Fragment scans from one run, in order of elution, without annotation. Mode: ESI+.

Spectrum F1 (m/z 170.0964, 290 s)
peaks = [(85.115, 255), (89.058, 313), (116.003, 350), (151.104, 204), (152.061, 413), (170.095, 1000)]

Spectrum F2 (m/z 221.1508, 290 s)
peaks = [(90.977, 294), (93.064, 272), (101.097, 317), (109.102, 408), (128.140, 285), (167.021, 304), (200.116, 272), (204.094, 291), (206.164, 285), (221.152, 1000)]

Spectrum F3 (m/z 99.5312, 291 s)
peaks = [(90.525, 857), (97.011, 579), (97.028, 921), (99.530, 1000)]

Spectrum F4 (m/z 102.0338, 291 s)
peaks = [(79.018, 262), (88.020, 360), (90.525, 1000)]

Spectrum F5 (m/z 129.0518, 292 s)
peaks = [(83.049, 177), (92.944, 82), (95.049, 75), (129.054, 1000)]

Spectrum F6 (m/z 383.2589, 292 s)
peaks = [(114.086, 206), (157.036, 162), (171.139, 172), (249.200, 148), (273.027, 148), (338.020, 160), (361.231, 166), (381.092, 212), (381.239, 601), (383.259, 1000)]

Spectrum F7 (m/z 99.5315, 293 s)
peaks = [(82.041, 123), (88.024, 848), (97.008, 238), (97.028, 1000)]

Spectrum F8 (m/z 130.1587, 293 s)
peaks = [(113.057, 63), (114.095, 96), (130.158, 1000)]

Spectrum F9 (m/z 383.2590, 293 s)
peaks = [(130.160, 90), (223.169, 137), (252.091, 109), (297.031, 151), (302.940, 101), (352.882, 167), (366.222, 100), (373.262, 118), (381.244, 650), (383.254, 1000)]

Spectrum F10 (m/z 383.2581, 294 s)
peaks = [(99.082, 110), (111.117, 79), (181.086, 109), (311.194, 123), (315.089, 83), (325.038, 69), (327.851, 89), (363.203, 74), (381.246, 378), (383.255, 1000)]

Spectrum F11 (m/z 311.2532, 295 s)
peaks = [(123.119, 208), (155.072, 202), (169.095, 160), (169.191, 173), (171.113, 167), (213.148, 217), (219.170, 208), (251.199, 217), (265.173, 167), (311.256, 1000)]

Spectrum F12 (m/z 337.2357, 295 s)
peaks = [(153.045, 364), (192.112, 490), (205.197, 535), (207.133, 427), (306.132, 460), (315.025, 368), (317.171, 343), (334.072, 352), (335.210, 419), (337.235, 1000)]

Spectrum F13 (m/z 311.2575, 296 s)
peaks = [(85.099, 179), (117.093, 189), (141.126, 197), (165.094, 191), (203.179, 189), (205.111, 221), (264.054, 211), (291.895, 219), (309.206, 265), (311.258, 1000)]

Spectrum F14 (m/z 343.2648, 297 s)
peaks = [(81.070, 222), (123.043, 239), (151.149, 246), (165.128, 198), (193.119, 227), (196.181, 251), (325.151, 202), (325.258, 1000), (327.087, 219), (341.268, 261)]

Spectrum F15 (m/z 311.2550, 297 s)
peaks = [(113.128, 178), (139.075, 175), (168.984, 168), (219.056, 128), (225.947, 173), (265.132, 146), (273.182, 137), (295.142, 133), (295.190, 157), (311.257, 1000)]

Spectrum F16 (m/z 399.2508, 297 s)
peaks = [(152.951, 335), (258.154, 372), (290.137, 372), (294.209, 343), (327.150, 364), (344.987, 343), (377.118, 368), (390.893, 446), (397.238, 1000), (397.318, 607)]

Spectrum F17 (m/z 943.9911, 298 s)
peaks = [(340.370, 107), (391.998, 152), (450.811, 199), (636.999, 148), (659.034, 132), (713.022, 102), (728.864, 143), (876.566, 114), (879.049, 114), (943.988, 1000)]

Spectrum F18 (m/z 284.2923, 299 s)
peaks = [(85.098, 1000), (99.116, 492), (152.049, 566), (165.117, 561), (171.088, 455), (173.127, 471), (203.005, 540), (257.115, 450), (267.270, 460), (269.209, 428)]

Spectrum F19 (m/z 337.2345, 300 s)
peaks = [(129.054, 635), (171.121, 464), (195.102, 597), (207.130, 563), (249.185, 453), (250.156, 514), (319.230, 480), (319.278, 1000), (335.216, 536), (337.231, 867)]

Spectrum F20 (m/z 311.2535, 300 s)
peaks = [(117.099, 179), (167.069, 171), (197.113, 154), (205.153, 121), (251.206, 133), (253.184, 135), (291.224, 144), (293.203, 178), (309.208, 205), (311.251, 1000)]

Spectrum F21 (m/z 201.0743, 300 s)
peaks = [(86.060, 201), (137.966, 189), (191.213, 131), (201.072, 1000)]

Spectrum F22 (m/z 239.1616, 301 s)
peaks = [(87.064, 168), (113.963, 173), (137.059, 193), (187.003, 177), (211.191, 184), (220.922, 164), (221.149, 177), (221.938, 223), (223.115, 239), (239.163, 1000)]

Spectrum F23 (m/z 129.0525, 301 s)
peaks = [(128.068, 158), (129.052, 1000), (129.086, 239)]

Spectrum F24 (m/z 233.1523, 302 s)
peaks = [(129.070, 214), (171.138, 140), (217.080, 271), (217.098, 228), (233.149, 1000)]

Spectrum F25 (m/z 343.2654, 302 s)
peaks = [(95.013, 313), (145.062, 226), (225.150, 248), (325.258, 862), (326.275, 277), (327.267, 277), (341.250, 277), (341.277, 284), (341.317, 235), (343.270, 1000)]

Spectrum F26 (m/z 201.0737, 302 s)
peaks = [(102.089, 227), (149.055, 48), (165.792, 43), (201.072, 1000)]

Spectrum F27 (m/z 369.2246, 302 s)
peaks = [(109.029, 789), (125.085, 748), (137.134, 773), (229.008, 683), (247.011, 716), (319.100, 894), (325.011, 830), (329.033, 910), (335.231, 691), (367.268, 1000)]

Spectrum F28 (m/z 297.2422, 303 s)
peaks = [(107.085, 113), (153.089, 96), (269.008, 92), (277.136, 85), (279.201, 85), (279.230, 104), (280.241, 82), (295.223, 124), (295.253, 108), (297.238, 1000)]

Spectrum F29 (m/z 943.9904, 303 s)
peaks = [(80.055, 198), (120.079, 154), (213.085, 152), (288.226, 138), (338.154, 141), (403.484, 142), (419.203, 205), (557.033, 141), (881.042, 133), (943.987, 1000)]

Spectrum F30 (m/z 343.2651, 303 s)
peaks = [(159.081, 355), (183.117, 305), (248.242, 302), (283.114, 268), (287.203, 315), (309.245, 262), (325.252, 1000), (326.260, 474), (341.263, 414), (343.267, 580)]

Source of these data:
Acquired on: maXis
Run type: blank
Method: C18 reverse phase, ESI positive, maXis
Study: Shiseido skin samples
